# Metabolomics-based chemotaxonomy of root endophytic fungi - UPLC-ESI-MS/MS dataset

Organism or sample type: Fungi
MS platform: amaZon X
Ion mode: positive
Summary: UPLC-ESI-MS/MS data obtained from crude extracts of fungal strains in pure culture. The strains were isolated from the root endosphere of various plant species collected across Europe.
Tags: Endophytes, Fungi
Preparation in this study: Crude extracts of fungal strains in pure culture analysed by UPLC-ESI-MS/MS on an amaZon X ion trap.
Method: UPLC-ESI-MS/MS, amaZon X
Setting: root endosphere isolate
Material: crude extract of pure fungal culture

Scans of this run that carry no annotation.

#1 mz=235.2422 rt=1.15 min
strong (>30%): 217.114 215.101 189.121 175.107 173.093
medium (5-30%): 220.093 216.133 207.106 199.177 193.056 191.126 187.116 177.126 176.084 174.114 163.111 161.087 159.113 157.073 147.044 145.084 123.001

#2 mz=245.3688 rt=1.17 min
strong (>30%): 227.093 217.109 199.110 189.058
medium (5-30%): 226.012 215.041 211.116 209.112 203.071 201.065 187.136 185.074 175.168 173.175 171.046 169.010 161.150 159.188 157.095 145.099 120.096 109.071

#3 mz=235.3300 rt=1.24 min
strong (>30%): 217.158 215.118 189.098 175.096 173.102
medium (5-30%): 216.077 207.133 199.120 193.074 191.064 177.038 176.065 171.103 163.136 161.123 159.059 157.115 147.137 145.068 137.090 123.128 119.122

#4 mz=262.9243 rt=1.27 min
strong (>30%): 245.142 227.088 217.114 199.121 161.128
medium (5-30%): 243.030 235.116 233.115 220.013 207.103 203.113 189.058 185.114 177.095 173.012 171.125 163.099 157.093 145.094 143.050 133.094 131.108

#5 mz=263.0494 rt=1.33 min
strong (>30%): 245.101 227.119 199.129 189.053
medium (5-30%): 243.157 235.082 217.113 207.058 203.062 185.168 177.064 173.094 171.114 163.100 160.984 149.081 147.059 145.085 143.079 136.057 131.081 119.098

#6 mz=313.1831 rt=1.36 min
strong (>30%): 296.959 295.139 293.094 257.230 237.230 151.066 149.132
medium (5-30%): 297.187 295.966 294.074 277.110 276.740 271.053 258.188 241.200 239.084 216.991 205.055 163.179 139.120 136.872 109.110

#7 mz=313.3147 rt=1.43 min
strong (>30%): 299.941 297.178 296.249 295.179 257.208 253.874 241.022 237.054 219.206 177.004 172.175 149.097 123.047 109.142
medium (5-30%): 298.973 294.162 293.931 272.086 251.848 238.993 227.116 197.084

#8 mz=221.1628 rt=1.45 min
strong (>30%): 203.028 202.778 202.121 201.849 201.223 200.959 191.957 191.155 184.036 179.959 163.170 161.108 150.991 146.959 145.147 137.053 135.121 131.084 111.147 107.052
medium (5-30%): 188.897 159.084

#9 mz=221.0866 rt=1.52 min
strong (>30%): 203.104 200.921 184.046 163.106 147.159
medium (5-30%): 219.179 205.026 202.120 201.866 192.083 190.053 185.115 184.214 176.991 164.899 149.022 139.116 137.115 133.142 119.115 111.041 102.084

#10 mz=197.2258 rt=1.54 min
strong (>30%): 179.193 177.109 156.049 150.959 150.108
medium (5-30%): 169.176 166.991 124.115 112.959

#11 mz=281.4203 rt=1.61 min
strong (>30%): 263.045 247.212 205.053
medium (5-30%): 265.253 262.071 261.166 245.200 235.026 231.059 225.114 221.055 220.055 206.116 182.158 181.103 180.045 163.139 147.068 119.995
weak (<5%): 201.209 174.117 151.181

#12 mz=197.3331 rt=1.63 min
strong (>30%): 178.049 177.117 155.019 136.991 133.101
medium (5-30%): 178.896 176.897 141.048 118.021 113.053 105.116
